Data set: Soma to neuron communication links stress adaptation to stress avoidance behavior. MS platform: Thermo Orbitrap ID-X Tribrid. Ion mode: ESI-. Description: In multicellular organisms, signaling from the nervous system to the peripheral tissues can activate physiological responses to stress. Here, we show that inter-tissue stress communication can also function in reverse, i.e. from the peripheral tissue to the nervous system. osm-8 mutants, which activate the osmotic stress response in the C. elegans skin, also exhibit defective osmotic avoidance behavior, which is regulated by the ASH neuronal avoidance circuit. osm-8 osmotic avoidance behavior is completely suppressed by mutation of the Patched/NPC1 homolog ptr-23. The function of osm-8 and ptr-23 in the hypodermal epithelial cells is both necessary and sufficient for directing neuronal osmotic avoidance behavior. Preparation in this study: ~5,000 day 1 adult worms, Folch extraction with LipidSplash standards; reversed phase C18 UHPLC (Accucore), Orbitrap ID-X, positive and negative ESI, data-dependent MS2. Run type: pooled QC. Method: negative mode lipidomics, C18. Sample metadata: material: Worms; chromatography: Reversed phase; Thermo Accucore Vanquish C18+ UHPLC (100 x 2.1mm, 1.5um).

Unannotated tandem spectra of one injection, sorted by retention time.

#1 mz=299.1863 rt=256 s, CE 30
59.014 (64),
87.009 (72),
97.067 (34),
119.030 (27),
217.004 (100),
299.189 (95)

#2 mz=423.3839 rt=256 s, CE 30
55.295 (5),
59.014 (35),
102.145 (6),
121.030 (7),
423.387 (100)

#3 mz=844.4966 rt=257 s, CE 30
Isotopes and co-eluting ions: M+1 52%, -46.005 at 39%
115.040 (44),
140.012 (41),
241.156 (39),
255.237 (36),
281.251 (60),
283.264 (100),
405.243 (35),
522.570 (42),
844.505 (71)

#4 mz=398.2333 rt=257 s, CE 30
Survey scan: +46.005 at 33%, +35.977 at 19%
52.697 (7),
61.988 (6),
62.179 (6),
74.442 (6),
89.993 (7),
98.155 (7),
127.459 (7),
133.262 (7),
240.584 (7),
373.603 (7),
398.234 (100)

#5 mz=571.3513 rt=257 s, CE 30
61.988 (68),
83.883 (57),
241.220 (100)

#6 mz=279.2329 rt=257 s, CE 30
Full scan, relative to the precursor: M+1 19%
279.153 (1),
279.233 (100),
279.313 (1)

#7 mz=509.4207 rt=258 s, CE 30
59.014 (7),
61.988 (9),
97.067 (6),
193.990 (6),
271.857 (6),
423.380 (6),
425.079 (7),
491.418 (7),
493.141 (19),
509.423 (100)

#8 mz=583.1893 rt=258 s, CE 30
91.933 (38),
98.900 (37),
257.970 (35),
293.072 (100),
361.135 (45),
427.773 (35),
461.250 (38),
533.032 (36)

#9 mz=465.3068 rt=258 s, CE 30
52.906 (4),
59.014 (24),
61.988 (7),
155.038 (5),
293.070 (100),
294.072 (13),
295.877 (5)

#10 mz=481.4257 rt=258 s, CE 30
59.014 (36),
61.988 (22),
284.267 (26),
292.309 (19),
423.382 (24),
481.431 (100)

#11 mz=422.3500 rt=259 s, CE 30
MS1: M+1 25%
59.014 (100)

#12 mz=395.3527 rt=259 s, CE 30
144.124 (8),
294.354 (9),
395.357 (100)
